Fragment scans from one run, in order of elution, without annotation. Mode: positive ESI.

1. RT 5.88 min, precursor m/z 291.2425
m/z (Th): 128.034,151.076,151.101,169.160,174.069,195.059,199.181,227.118,231.207,237.222,248.232,255.232,256.235,275.278,291.240
abundance: 0.94,0.79,0.48,0.97,0.98,0.71,0.81,0.59,0.79,0.67,0.76,0.97,1.00,0.52,0.87

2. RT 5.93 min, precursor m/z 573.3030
m/z (Th): 127.111,141.090,143.113,163.154,205.122,239.192,243.159,257.041,302.061,306.183,309.217,313.273,347.189,368.253,414.692,440.175,540.358,557.309
abundance: 0.35,0.34,0.28,0.36,0.30,0.31,0.30,0.33,0.29,0.29,0.29,1.00,0.32,0.33,0.34,0.28,0.30,0.31

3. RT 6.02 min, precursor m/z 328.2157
m/z (Th): 86.105,113.026,113.136,123.111,141.090,169.199,226.974,230.109,231.232,237.210,239.149,248.255,248.295,249.260,295.252,297.292,310.309,315.831
abundance: 0.39,0.35,0.36,0.43,0.38,0.55,0.45,0.30,1.00,0.32,0.32,0.87,0.34,0.35,0.34,0.31,0.31,0.31

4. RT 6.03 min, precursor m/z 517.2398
m/z (Th): 103.057,115.075,121.099,123.118,154.136,173.082,195.064,233.180,252.169,318.245,326.145,358.153,375.857,449.318,456.111,502.305,515.297,517.241
abundance: 0.11,0.09,0.10,0.11,0.11,0.10,0.11,0.13,0.10,0.10,0.10,0.09,0.09,0.09,0.10,0.11,0.10,1.00

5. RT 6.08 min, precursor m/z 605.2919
m/z (Th): 110.070,191.117,199.069,239.088,243.119,265.108,287.142,333.183,442.305,453.902,481.325,485.344,486.354,486.503,525.408,602.364,603.101,605.292
abundance: 0.06,0.06,0.05,0.05,0.05,0.08,0.05,0.05,0.05,0.05,0.05,0.12,0.07,0.04,0.05,0.05,0.06,1.00

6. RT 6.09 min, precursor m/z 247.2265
m/z (Th): 86.916,89.060,99.117,107.075,165.128,193.120,231.211,247.224
abundance: 0.32,1.00,0.28,0.45,0.44,0.70,0.27,0.19

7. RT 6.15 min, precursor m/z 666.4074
m/z (Th): 89.058,133.092,157.189,227.199,235.163,241.154,253.082,265.015,307.182,506.872,569.431,586.452,587.451,588.472,593.410,599.138,613.224,664.464
abundance: 0.18,0.19,0.17,0.16,0.18,0.17,0.16,0.18,0.21,0.16,0.32,1.00,0.31,0.26,0.16,0.19,0.19,0.19

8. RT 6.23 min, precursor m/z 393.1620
m/z (Th): 149.021,180.148,231.165,247.252,285.173,287.189,303.183,305.212,306.211,336.377,337.201,339.285,357.296,375.244,380.693,384.161,391.264,393.159
abundance: 0.49,0.36,0.30,0.49,0.96,0.39,1.00,0.48,0.41,0.35,0.29,0.33,0.33,0.39,0.43,0.41,0.32,0.82

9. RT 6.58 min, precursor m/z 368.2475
m/z (Th): 82.945,89.061,121.062,133.086,187.028,255.161,261.072,271.203,273.276,283.037,289.268,349.295,350.304,351.249,351.346,359.712,366.136,366.329
abundance: 0.36,0.51,0.49,0.39,0.48,0.37,0.37,0.34,0.44,0.40,0.45,1.00,0.53,0.39,0.44,0.48,0.50,0.34

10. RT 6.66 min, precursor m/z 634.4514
m/z (Th): 89.065,133.083,191.144,213.218,215.153,247.205,283.141,291.233,410.259,421.170,503.861,533.348,547.828,597.442,617.435,621.384,631.418,634.454
abundance: 0.21,0.36,0.20,0.20,0.17,0.23,0.22,0.32,0.18,0.18,0.18,0.18,0.16,0.18,0.33,0.21,0.23,1.00

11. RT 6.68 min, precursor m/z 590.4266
m/z (Th): 89.061,117.091,121.072,133.085,147.081,173.129,177.120,231.159,247.207,253.152,291.232,349.304,507.159,512.334,571.415,573.400,588.380,590.419
abundance: 0.37,0.49,0.38,0.41,0.47,0.37,0.36,0.37,0.43,0.43,0.41,0.41,0.41,0.47,0.47,0.83,0.41,1.00

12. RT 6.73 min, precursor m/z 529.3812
m/z (Th): 85.102,133.086,134.087,165.156,177.113,188.100,209.053,243.148,313.743,316.233,341.203,428.772,477.330,520.864,521.364,521.866,522.363,527.268
abundance: 0.58,0.93,0.56,0.56,0.65,0.56,0.54,0.56,0.54,0.62,0.66,0.59,0.60,0.97,0.86,0.58,1.00,0.58

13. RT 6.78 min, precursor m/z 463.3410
m/z (Th): 89.059,124.082,133.085,144.116,155.100,188.108,199.007,199.122,221.142,232.155,267.185,283.172,291.727,362.220,439.737,446.341,454.829,463.334
abundance: 0.65,0.48,0.66,0.46,0.43,0.44,0.39,0.41,1.00,0.44,0.44,0.42,0.46,0.48,0.41,0.44,0.70,0.70

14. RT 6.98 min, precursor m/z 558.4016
m/z (Th): 89.060,102.066,141.127,177.115,177.136,180.138,183.109,268.714,270.222,283.261,295.693,365.242,459.303,459.791,539.410,549.840,549.895,556.443
abundance: 0.82,0.97,0.52,0.58,0.79,0.46,0.54,0.46,0.45,0.69,0.52,0.45,0.56,0.50,1.00,0.57,0.58,0.89

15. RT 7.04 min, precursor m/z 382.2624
m/z (Th): 115.079,133.093,135.949,139.148,144.031,149.094,161.119,176.060,187.150,195.125,197.124,221.142,239.237,258.250,331.212,363.311,364.314,382.263
abundance: 0.32,0.25,0.22,0.23,0.71,0.33,0.26,0.22,0.21,0.23,0.22,0.22,0.55,0.22,0.27,1.00,0.62,0.31

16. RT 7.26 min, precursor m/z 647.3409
m/z (Th): 124.084,133.087,134.090,149.096,177.111,184.073,227.136,293.220,301.133,342.942,347.237,355.281,377.207,527.390,528.395,568.445,585.068,647.340
abundance: 0.06,0.04,0.05,0.04,0.05,0.05,0.06,0.05,0.04,0.04,0.05,0.04,0.04,0.09,0.07,0.06,0.04,1.00

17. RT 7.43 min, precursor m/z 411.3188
m/z (Th): 87.048,107.070,133.084,177.111,191.147,215.141,221.139,285.161,288.187,296.183,307.175,317.306,393.210,397.259,403.301,403.803,405.272,405.297
abundance: 0.48,0.45,0.70,0.39,0.46,0.40,0.81,0.38,0.40,0.73,0.62,0.81,0.48,0.52,1.00,1.00,0.46,0.90

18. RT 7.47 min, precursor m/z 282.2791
m/z (Th): 81.078,114.096,129.001,135.116,150.132,151.142,153.165,170.967,196.174,198.186,199.173,212.093,247.243,263.232,265.258,282.283
abundance: 0.10,0.27,0.29,0.17,0.22,0.19,0.22,0.21,0.06,0.27,0.20,0.03,0.20,0.33,0.35,1.00

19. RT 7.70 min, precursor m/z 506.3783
m/z (Th): 99.119,177.113,215.106,233.177,293.213,309.279,362.243,364.202,410.360,427.336,465.392,484.142,490.351,491.347,497.865,498.380,503.526,506.381
abundance: 0.43,1.00,0.41,0.41,0.39,0.66,0.41,0.39,0.41,0.87,0.43,0.40,0.42,0.46,0.64,0.60,0.43,0.41

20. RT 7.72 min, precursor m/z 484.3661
m/z (Th): 89.063,127.141,133.085,135.095,144.074,155.179,177.115,178.112,276.146,362.221,362.728,370.743,372.239,405.348,475.847,476.352,477.356,478.330
abundance: 0.61,0.44,0.94,0.55,0.42,0.46,0.42,0.46,0.51,0.49,0.46,0.46,0.43,0.46,0.54,1.00,0.48,0.60

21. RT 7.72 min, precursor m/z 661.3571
m/z (Th): 137.132,170.902,177.109,184.071,241.155,242.181,243.125,283.117,285.131,405.309,541.413,542.415,571.738,581.423,606.362,642.502,659.437,661.359
abundance: 0.08,0.07,0.07,0.08,0.09,0.09,0.07,0.08,0.07,0.08,0.13,0.11,0.10,0.09,0.10,0.08,0.16,1.00

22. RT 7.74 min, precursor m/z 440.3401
m/z (Th): 85.104,124.082,133.088,141.165,155.107,166.092,233.082,265.174,269.879,297.196,298.675,318.196,318.706,326.712,329.186,432.322,433.347,434.300
abundance: 0.55,1.00,0.51,0.41,0.44,0.42,0.41,0.47,0.43,0.51,0.43,0.68,0.61,0.48,0.80,0.40,0.47,0.50

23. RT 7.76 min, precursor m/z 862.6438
m/z (Th): 117.069,133.087,177.115,266.178,370.236,415.320,424.784,496.795,588.491,627.185,633.324,661.348,662.345,673.488,705.384,794.430,846.014,862.645
abundance: 0.10,0.15,0.11,0.09,0.08,0.07,0.08,0.08,0.08,0.09,0.09,0.08,0.07,0.09,0.09,0.08,0.07,1.00

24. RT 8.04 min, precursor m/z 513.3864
m/z (Th): 85.104,89.060,133.084,171.136,177.113,184.052,215.121,226.026,262.011,309.193,342.762,384.750,392.742,493.414,494.408,504.881,505.879,510.435
abundance: 0.38,0.55,1.00,0.36,0.57,0.38,0.43,0.49,0.36,0.35,0.38,0.48,0.36,0.44,0.36,0.71,0.38,0.41

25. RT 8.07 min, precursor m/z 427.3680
m/z (Th): 103.077,107.084,111.124,153.108,155.095,177.116,190.179,233.219,239.235,241.794,275.179,285.270,296.183,307.678,342.255,419.292,419.789,420.783
abundance: 0.60,0.58,0.57,0.94,0.62,0.74,0.56,0.78,0.59,0.58,0.61,0.61,1.00,0.62,0.67,0.61,0.64,0.74

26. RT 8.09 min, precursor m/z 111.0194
m/z (Th): 93.444,98.006,99.529,99.593,100.510,106.063,108.517,109.514
abundance: 0.05,0.47,0.44,0.07,0.24,0.05,0.63,1.00

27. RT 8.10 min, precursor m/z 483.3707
m/z (Th): 109.098,111.115,155.073,175.138,187.096,199.122,239.149,240.149,265.161,269.080,323.229,337.092,463.399,464.406,466.203,480.382,481.368,483.376
abundance: 0.40,0.47,0.41,0.43,0.37,0.35,0.46,0.36,0.35,0.33,0.47,0.34,0.74,0.45,0.34,0.45,0.63,1.00

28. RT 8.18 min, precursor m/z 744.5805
m/z (Th): 89.058,102.070,132.074,133.084,140.069,145.084,173.155,177.114,177.178,189.149,325.180,349.196,365.291,385.796,484.838,732.019,741.419,744.586
abundance: 0.37,0.64,0.43,0.45,0.46,0.36,0.48,0.35,0.42,0.40,0.37,0.38,0.39,0.41,0.43,0.35,0.38,1.00

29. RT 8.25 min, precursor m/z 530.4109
m/z (Th): 123.865,145.082,177.109,185.116,213.110,285.181,376.906,383.300,396.347,433.394,461.361,472.180,478.094,497.390,507.347,524.692,528.759,530.411
abundance: 0.12,0.11,0.10,0.08,0.08,0.09,0.08,0.08,0.07,0.08,0.09,0.09,0.09,0.09,0.08,0.08,0.11,1.00

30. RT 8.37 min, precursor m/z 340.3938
m/z (Th): 111.119,135.123,155.100,162.911,163.073,200.865,242.187,292.900,294.894,301.067,323.254,323.294,324.818,334.706,337.757,338.129,338.345,340.395
abundance: 0.09,0.09,0.07,0.09,0.06,0.07,0.08,0.07,0.08,0.09,0.04,0.09,0.05,0.02,0.06,0.02,0.06,1.00

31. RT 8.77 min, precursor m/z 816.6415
m/z (Th): 99.115,108.085,133.084,188.103,385.367,427.319,467.724,509.854,553.384,621.885,757.971,772.572,784.726,799.605,803.498,814.325,814.637,816.633
abundance: 0.18,0.18,0.29,0.19,0.17,0.17,0.19,0.18,0.17,0.18,0.21,0.18,0.19,0.23,0.21,0.18,0.19,1.00

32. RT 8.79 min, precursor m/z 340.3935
m/z (Th): 111.078,118.093,132.983,147.955,190.919,199.190,256.306,269.227,310.323,338.192,338.338,340.394
abundance: 0.11,0.08,0.06,0.07,0.06,0.09,0.07,0.10,0.09,0.09,0.07,1.00

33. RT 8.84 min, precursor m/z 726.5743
m/z (Th): 117.093,133.087,171.139,171.975,199.153,201.127,221.136,273.184,287.185,402.270,447.807,454.957,466.924,585.404,722.167,723.450,723.589,726.564
abundance: 0.41,0.41,1.00,0.34,0.34,0.30,0.46,0.27,0.31,0.27,0.41,0.29,0.36,0.29,0.29,0.29,0.35,0.32

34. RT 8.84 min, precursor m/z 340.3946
m/z (Th): 95.082,138.907,143.044,163.073,187.074,240.248,242.242,324.729,338.340,340.393
abundance: 0.09,0.08,0.01,0.12,0.08,0.09,0.10,0.12,0.11,1.00

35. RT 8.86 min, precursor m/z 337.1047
m/z (Th): 83.086,126.007,140.065,151.101,152.121,184.114,191.076,191.821,201.076,213.215,218.866,319.278,319.306,321.106,326.903,335.255,337.103
abundance: 0.42,0.35,0.19,0.31,0.21,0.33,0.07,0.19,0.24,0.34,0.26,0.31,0.41,0.19,0.16,0.21,1.00

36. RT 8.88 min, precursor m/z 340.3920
m/z (Th): 80.946,122.913,128.106,163.073,165.087,178.172,184.883,224.150,239.125,239.149,284.041,301.145,323.290,331.915,338.365,340.395
abundance: 0.13,0.12,0.11,0.11,0.12,0.05,0.07,0.16,0.18,0.07,0.12,0.22,0.14,0.09,0.20,1.00

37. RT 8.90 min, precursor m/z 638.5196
m/z (Th): 87.039,98.107,99.086,167.114,168.185,171.138,172.140,177.113,184.890,221.142,236.137,309.284,362.735,440.271,621.512,635.557,636.479,638.525
abundance: 0.10,0.10,0.10,0.11,0.09,1.00,0.26,0.12,0.12,0.12,0.11,0.15,0.11,0.10,0.12,0.10,0.10,0.62

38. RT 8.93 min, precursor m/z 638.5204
m/z (Th): 82.952,87.046,171.137,193.159,195.120,207.973,257.156,267.848,271.195,330.851,371.695,393.317,408.751,426.257,429.118,578.473,636.525,638.523
abundance: 0.18,0.16,1.00,0.16,0.16,0.19,0.16,0.15,0.24,0.15,0.17,0.17,0.16,0.16,0.16,0.18,0.15,0.70

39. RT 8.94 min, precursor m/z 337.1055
m/z (Th): 82.943,90.058,136.072,200.862,203.083,217.117,231.904,253.139,265.077,269.846,280.188,296.326,300.819,319.299,320.765,335.182,335.339,337.106
abundance: 0.40,0.38,0.26,0.35,0.21,0.36,0.20,0.41,0.23,0.25,0.20,0.22,0.35,0.24,0.20,0.27,0.25,1.00

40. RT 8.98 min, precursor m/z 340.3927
m/z (Th): 88.082,115.912,184.886,201.875,240.738,242.020,277.910,295.844,296.302,301.706,302.805,325.263,338.339,340.396
abundance: 0.16,0.20,0.07,0.08,0.05,0.06,0.14,0.19,0.09,0.06,0.11,0.08,0.12,1.00

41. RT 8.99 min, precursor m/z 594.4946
m/z (Th): 115.079,133.084,151.147,171.139,173.970,216.921,231.208,251.150,283.174,427.226,429.382,474.845,491.709,568.606,591.113,591.460,592.488,594.492
abundance: 0.31,0.31,0.30,0.70,0.25,0.45,0.30,0.25,0.26,0.25,0.24,0.25,0.25,0.28,0.33,0.26,0.52,1.00

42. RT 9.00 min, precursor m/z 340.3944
m/z (Th): 107.965,113.058,135.010,158.961,184.892,213.140,238.907,250.886,254.244,270.984,271.888,272.945,285.222,296.881,312.895,317.225,317.717,340.393
abundance: 0.12,0.13,0.17,0.14,0.12,0.14,0.14,0.13,0.11,0.18,0.17,0.13,0.13,0.15,0.13,0.14,0.11,1.00

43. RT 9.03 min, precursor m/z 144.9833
m/z (Th): 103.957,121.965,122.095,131.978,144.985
abundance: 0.20,1.00,0.03,0.24,0.74

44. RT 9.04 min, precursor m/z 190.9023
m/z (Th): 151.084,151.106,154.967
abundance: 1.00,0.93,0.71

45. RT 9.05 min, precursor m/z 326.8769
m/z (Th): 80.949,90.975,158.963,181.089,189.050,192.855,238.943,240.002,243.876,248.909,257.130,260.941,261.891,276.864,279.898,285.282,321.887,325.309
abundance: 0.66,1.00,0.64,0.63,0.54,0.38,0.36,0.39,0.43,0.54,0.47,0.36,0.45,0.68,0.44,0.58,0.52,0.41

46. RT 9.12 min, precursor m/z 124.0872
m/z (Th): 99.478,124.087
abundance: 0.33,1.00

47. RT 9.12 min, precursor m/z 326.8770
m/z (Th): 90.977,108.988,133.100,158.964,162.082,176.972,178.119,184.884,207.103,208.932,210.957,220.924,221.018,235.893,280.158,311.182,311.217,325.251
abundance: 1.00,0.48,0.31,0.98,0.32,0.38,0.44,0.41,0.66,0.29,0.37,0.29,0.34,0.41,0.35,0.33,0.61,0.40

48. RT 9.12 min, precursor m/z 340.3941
m/z (Th): 88.975,90.977,162.908,184.890,190.899,203.046,206.917,217.014,228.892,236.244,274.158,296.313,296.881,300.306,303.310,338.104,338.349,340.395
abundance: 0.12,0.10,0.09,0.09,0.10,0.06,0.11,0.07,0.09,0.14,0.09,0.09,0.09,0.07,0.09,0.09,0.06,1.00

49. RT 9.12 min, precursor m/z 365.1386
m/z (Th): 90.977,149.077,158.963,183.072,184.889,185.890,208.915,226.952,227.901,241.106,258.231,284.293,347.280,347.307,347.412,348.316,363.181,365.137
abundance: 0.24,0.24,0.47,0.15,0.22,0.19,0.20,0.30,0.20,0.21,0.17,0.15,0.19,0.17,0.21,0.17,0.22,1.00

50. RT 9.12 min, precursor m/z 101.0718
m/z (Th): 83.050,101.069
abundance: 0.06,1.00

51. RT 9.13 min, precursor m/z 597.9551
m/z (Th): 97.099,99.082,115.111,116.120,117.091,173.154,175.138,185.135,214.158,231.194,233.178,249.204,258.915,269.722,272.219,289.234,298.739,299.235
abundance: 0.22,0.34,1.00,0.23,0.85,0.45,0.33,0.31,0.33,0.57,0.62,0.25,0.22,0.23,0.21,0.34,0.28,0.24

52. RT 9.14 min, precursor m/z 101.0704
m/z (Th): 83.693,101.070
abundance: 0.45,1.00

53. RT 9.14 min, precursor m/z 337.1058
m/z (Th): 132.990,165.924,218.866,265.242,267.097,276.807,288.052,319.122,319.285,321.281,335.219,337.106
abundance: 0.33,0.23,0.33,0.05,0.17,0.34,0.24,0.29,0.21,0.18,0.33,1.00

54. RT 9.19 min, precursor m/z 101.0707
m/z (Th): 101.070
abundance: 1.00

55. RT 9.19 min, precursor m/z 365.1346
m/z (Th): 80.949,90.978,158.959,183.031,184.900,226.952,250.917,254.935,319.047,320.868,345.694,347.289,347.326,348.271,348.320,349.199,363.354,365.135
abundance: 0.15,0.24,0.21,0.21,0.22,0.17,0.08,0.27,0.16,0.19,0.12,0.12,0.23,0.11,0.18,0.23,0.28,1.00

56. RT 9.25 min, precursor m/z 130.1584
m/z (Th): 120.026,130.159
abundance: 0.26,1.00

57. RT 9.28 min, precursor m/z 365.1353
m/z (Th): 90.979,97.066,117.961,127.147,133.088,158.961,161.013,177.165,208.915,227.961,250.172,252.882,254.882,298.905,319.292,347.126,347.308,365.137
abundance: 0.16,0.23,0.19,0.20,0.19,0.19,0.21,0.18,0.24,0.18,0.22,0.25,0.16,0.22,0.19,0.22,0.19,1.00

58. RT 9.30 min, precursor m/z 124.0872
m/z (Th): 123.092,124.041,124.049,124.089,124.166
abundance: 0.44,0.21,0.25,1.00,0.03

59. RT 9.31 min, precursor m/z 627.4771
m/z (Th): 76.077,95.092,115.112,117.088,173.154,175.135,186.123,222.899,269.253,269.718,298.740,349.278,375.217,488.801,503.366,624.386,624.739,627.482
abundance: 0.60,0.54,0.66,0.89,0.97,1.00,0.72,0.63,0.65,0.91,0.55,0.75,0.57,0.59,0.61,0.65,0.59,0.69

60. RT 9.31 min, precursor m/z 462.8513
m/z (Th): 90.974,115.079,158.963,170.845,171.136,184.894,200.989,226.951,256.270,276.034,294.942,295.061,331.057,333.296,336.917,388.126,395.900,397.258
abundance: 0.69,0.28,0.34,0.05,0.31,0.43,0.27,1.00,0.32,0.40,0.39,0.22,0.33,0.18,0.33,0.40,0.24,0.32

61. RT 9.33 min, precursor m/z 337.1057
m/z (Th): 101.061,151.093,183.839,184.897,196.940,200.950,211.956,218.872,250.936,251.245,254.181,269.958,269.981,270.873,319.285,337.105
abundance: 0.38,0.45,0.04,0.36,0.48,0.27,0.20,0.42,0.35,0.26,0.10,0.50,0.17,0.24,0.25,1.00

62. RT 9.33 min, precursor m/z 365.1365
m/z (Th): 158.964,171.137,175.154,226.952,228.968,243.091,252.880,253.874,267.709,320.872,321.021,321.320,347.308,351.235,363.300,365.136
abundance: 0.68,0.08,0.25,0.22,0.19,0.30,0.22,0.13,0.14,0.20,0.22,0.21,0.18,0.16,0.20,1.00

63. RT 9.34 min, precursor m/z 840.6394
m/z (Th): 103.077,109.096,110.908,133.086,135.107,201.034,225.187,227.201,228.205,271.226,295.191,333.217,394.892,447.719,804.518,837.545,838.350,840.640
abundance: 0.06,0.03,0.04,0.03,0.04,0.04,0.03,1.00,0.16,0.03,0.03,0.03,0.04,0.04,0.04,0.05,0.03,0.23

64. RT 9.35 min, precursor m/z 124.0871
m/z (Th): 83.059,124.088
abundance: 0.17,1.00

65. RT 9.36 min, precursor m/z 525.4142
m/z (Th): 90.068,160.066,184.887,190.908,191.901,208.911,221.145,227.901,249.920,280.887,381.334,382.337,386.847,479.403,480.415,483.387,510.490,525.415
abundance: 0.22,0.20,0.27,0.20,0.31,0.20,0.28,0.27,0.20,0.24,0.30,0.21,0.22,0.30,0.20,0.21,0.22,1.00

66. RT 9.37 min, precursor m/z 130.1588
m/z (Th): 93.073,130.159
abundance: 0.20,1.00

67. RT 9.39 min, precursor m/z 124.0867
m/z (Th): 123.088,123.964,124.038,124.087
abundance: 0.30,0.13,0.32,1.00

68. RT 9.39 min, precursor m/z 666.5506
m/z (Th): 111.120,171.138,181.129,199.169,221.113,225.859,226.949,266.124,269.716,284.852,311.294,442.376,575.370,622.098,663.515,664.532,664.799,666.551
abundance: 0.10,0.57,0.09,0.75,0.09,0.09,0.16,0.12,0.12,0.12,0.12,0.12,0.11,0.09,0.09,0.11,0.09,1.00

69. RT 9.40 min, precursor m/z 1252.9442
m/z (Th): 115.112,116.118,150.149,173.154,191.175,231.197,231.229,347.282,369.357,535.259,638.448,731.719,816.703,962.937,974.489,976.662,1238.419,1252.948
abundance: 0.24,0.26,0.21,1.00,0.26,0.30,0.26,0.23,0.31,0.23,0.23,0.22,0.21,0.22,0.23,0.24,0.22,0.73

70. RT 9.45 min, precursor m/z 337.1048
m/z (Th): 114.094,128.954,162.908,193.123,294.952,297.878,319.282,333.238,337.108
abundance: 0.29,0.21,0.35,0.37,0.24,0.29,0.29,0.28,1.00

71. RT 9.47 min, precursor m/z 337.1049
m/z (Th): 119.067,121.919,132.992,133.081,135.003,180.111,190.908,253.899,258.823,268.174,269.866,271.996,283.853,296.145,305.707,320.288,335.084,337.105
abundance: 0.38,0.31,0.24,0.22,0.34,0.24,0.50,0.14,0.47,0.17,0.49,0.49,0.15,0.17,0.24,0.26,0.25,1.00

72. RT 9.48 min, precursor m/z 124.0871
m/z (Th): 123.964,124.086,124.192
abundance: 0.34,1.00,0.07

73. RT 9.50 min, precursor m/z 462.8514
m/z (Th): 90.978,101.074,158.963,172.988,177.109,184.883,192.899,226.951,233.070,277.088,314.314,346.785,352.812,380.771,412.339,421.345,429.097,445.307
abundance: 0.63,0.50,0.73,0.35,0.55,0.38,0.34,1.00,0.34,0.43,0.34,0.37,0.50,0.36,0.39,0.40,0.37,0.38

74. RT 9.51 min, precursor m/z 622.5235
m/z (Th): 108.087,117.092,171.136,185.159,199.167,226.947,232.200,320.672,322.083,365.291,377.805,438.895,486.718,531.544,555.246,577.686,620.530,622.518
abundance: 0.21,0.25,0.68,0.19,0.36,0.19,0.20,0.21,0.25,0.23,0.21,0.19,0.20,0.21,0.21,0.19,0.32,1.00

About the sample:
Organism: Homo sapiens
Instrument: maXis
Time: week 9
Clinical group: healthy
Material: skin swab, Arm
Treatment: personal products resumed
Method: C18 positive ESI, maXis Q-TOF
Dataset: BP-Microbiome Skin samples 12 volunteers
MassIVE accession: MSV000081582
